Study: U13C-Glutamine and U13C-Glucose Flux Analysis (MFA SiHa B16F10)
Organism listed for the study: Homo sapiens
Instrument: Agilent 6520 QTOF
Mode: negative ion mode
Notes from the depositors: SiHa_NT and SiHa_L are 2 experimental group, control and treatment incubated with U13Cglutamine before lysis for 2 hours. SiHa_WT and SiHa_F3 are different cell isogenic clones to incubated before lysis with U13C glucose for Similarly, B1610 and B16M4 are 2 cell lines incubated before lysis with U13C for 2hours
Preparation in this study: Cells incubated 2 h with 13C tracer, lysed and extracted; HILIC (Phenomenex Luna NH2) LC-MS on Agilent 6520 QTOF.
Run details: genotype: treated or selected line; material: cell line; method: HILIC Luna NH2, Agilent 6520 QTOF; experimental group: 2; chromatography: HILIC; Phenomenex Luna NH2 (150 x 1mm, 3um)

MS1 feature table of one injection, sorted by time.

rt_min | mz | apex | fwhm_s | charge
7.76 | 421.077 | 1.1e3 | 42 | -
7.76 | 116.962 | 1.1e3 | 11 | -
7.76 | 228.159 | 1.1e3 | 21 | -
7.77 | 366.149 | 1.8e3 | 61 | -
7.77 | 295.999 | 1.4e3 | 55 | -
7.79 | 417.071 | 2.6e3 | 8 | -
7.79 | 93.034 | 2.1e3 | 83 | -
7.79 | 965.660 | 9.3e2 | 45 | -
7.81 | 182.070 | 3.3e3 | 24 | -
7.81 | 399.095 | 3.3e3 | 48 | 1
7.81 | 393.140 | 1.5e3 | 24 | -
7.81 | 353.140 | 1.4e3 | 9 | -
7.81 | 276.053 | 1.4e3 | 10 | -
7.81 | 824.572 | 1.3e3 | 7 | 1
7.81 | 286.100 | 1.2e3 | 53 | -
7.82 | 772.531 | 1.2e3 | 14 | 1
7.82 | 352.092 | 1.1e3 | 6 | -
7.82 | 273.123 | 1.1e3 | 14 | -
7.84 | 841.559 | 1.4e3 | 53 | -
7.84 | 361.138 | 1.1e3 | 34 | -
7.84 | 392.291 | 9.4e2 | 7 | -
7.86 | 171.137 | 1.6e3 | 23 | -
7.86 | 769.547 | 1.4e3 | 49 | 1
7.86 | 718.525 | 1.1e3 | 40 | -
7.86 | 552.192 | 9.9e2 | 19 | -
7.87 | 262.069 | 2.7e3 | 58 | -
7.87 | 497.203 | 1.9e3 | 28 | -
7.87 | 849.599 | 1.0e3 | 34 | -
7.89 | 147.063 | 2.8e3 | 28 | -
7.89 | 328.064 | 1.3e3 | 17 | -
7.89 | 349.067 | 1.1e3 | 17 | -
7.89 | 354.853 | 9.7e2 | 8 | -
7.91 | 768.544 | 2.9e3 | 54 | -
7.91 | 208.070 | 2.3e3 | 222 | -
7.91 | 276.059 | 1.3e3 | 14 | -
7.91 | 349.074 | 9.6e2 | 13 | -
7.92 | 354.030 | 1.4e3 | 15 | -
7.92 | 745.546 | 1.3e3 | 65 | -
7.92 | 148.041 | 9.7e2 | 6 | -
7.94 | 763.524 | 3.2e3 | 35 | 1
